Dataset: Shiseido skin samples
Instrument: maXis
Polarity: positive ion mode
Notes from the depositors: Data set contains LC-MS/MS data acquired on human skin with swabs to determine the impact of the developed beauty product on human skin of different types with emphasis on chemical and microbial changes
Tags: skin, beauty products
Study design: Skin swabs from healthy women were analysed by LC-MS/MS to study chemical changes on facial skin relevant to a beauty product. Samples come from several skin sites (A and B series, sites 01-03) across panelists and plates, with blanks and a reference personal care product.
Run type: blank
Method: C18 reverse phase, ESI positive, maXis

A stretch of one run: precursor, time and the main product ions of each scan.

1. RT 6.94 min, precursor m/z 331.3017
  m/z (Th)  intensity
=====================
  117.0733          7
  131.0916          5
  145.1019          8
  195.2182          6
  246.2303          5
  255.0522          4
  273.0836          5
  290.8892          5
  295.2886          4
  311.2801          4
  313.2931         22
  314.2950          4
  329.1955          9
  331.3014        100

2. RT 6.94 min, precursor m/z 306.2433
  m/z (Th)  intensity
=====================
  223.0336        100
  234.0698         88
  263.9219         83
  272.9441         48
  304.2486         59
  304.2978         24

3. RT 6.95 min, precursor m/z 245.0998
  m/z (Th)  intensity
=====================
  116.9678         15
  123.0804         15
  124.0815         14
  152.9900         22
  180.1118         17
  194.1333         19
  194.2334         31
  203.0253         12
  212.1484         41
  221.1465         25
  221.1802         27
  221.9151         39
  225.1017         15
  245.0986        100

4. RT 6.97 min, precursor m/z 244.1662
  m/z (Th)  intensity
=====================
  166.9878        100
  203.1005         88

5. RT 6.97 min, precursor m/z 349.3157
  m/z (Th)  intensity
=====================
   99.0687         32
  147.0830         34
  219.1397         12
  243.1340         27
  292.7102         38
  297.3534          6
  320.8965         26
  321.8970         12
  322.8953         37
  329.2852         14
  329.8862         23
  331.3008        100
  332.2961         23
  349.3165         20

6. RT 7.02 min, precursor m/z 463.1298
  m/z (Th)  intensity
=====================
  223.0640        100
  225.0420         35
  225.0857         24
  230.9341         22
  268.9803         28
  284.0302         23
  297.0780         51
  299.0623         63
  300.0683         40
  326.0234         29
  355.0631         35
  371.1187         42
  373.1029         41
  443.0345         34

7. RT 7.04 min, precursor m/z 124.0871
  m/z (Th)  intensity
=====================
  105.0035         10
  124.0878        100

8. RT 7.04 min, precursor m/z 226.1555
  m/z (Th)  intensity
=====================
  152.9476         84
  158.9645         85
  167.1210         66
  168.9186         67
  170.9590         68
  182.1350         65
  184.2031         75
  195.0066        100
  203.1361         92
  206.1254         85
  206.9830         77
  221.1455         88

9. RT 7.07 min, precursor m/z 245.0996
  m/z (Th)  intensity
=====================
  116.9675         13
  130.9901         18
  154.0561         14
  176.1040         14
  194.1342         13
  203.0314          8
  203.1475         29
  204.9257          4
  206.0826          7
  207.0551         10
  212.1444         43
  221.1528         53
  227.0614          7
  245.0991        100

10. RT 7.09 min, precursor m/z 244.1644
  m/z (Th)  intensity
=====================
  162.1036         53
  176.1212         47
  185.1201         50
  194.1309        100
  212.1453         41
  221.1527         76
  232.0034         85

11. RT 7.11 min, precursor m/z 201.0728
  m/z (Th)  intensity
=====================
  158.9654          9
  194.9723          5
  201.0738        100

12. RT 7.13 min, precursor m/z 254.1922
  m/z (Th)  intensity
=====================
  117.9999          7
  125.1309          9
  151.0918          6
  157.0867          9
  167.1383          7
  185.1607          8
  195.9034          7
  212.9820          8
  217.9272          9
  219.2078         12
  234.9670         10
  237.2211         10
  239.1487          9
  254.1908        100
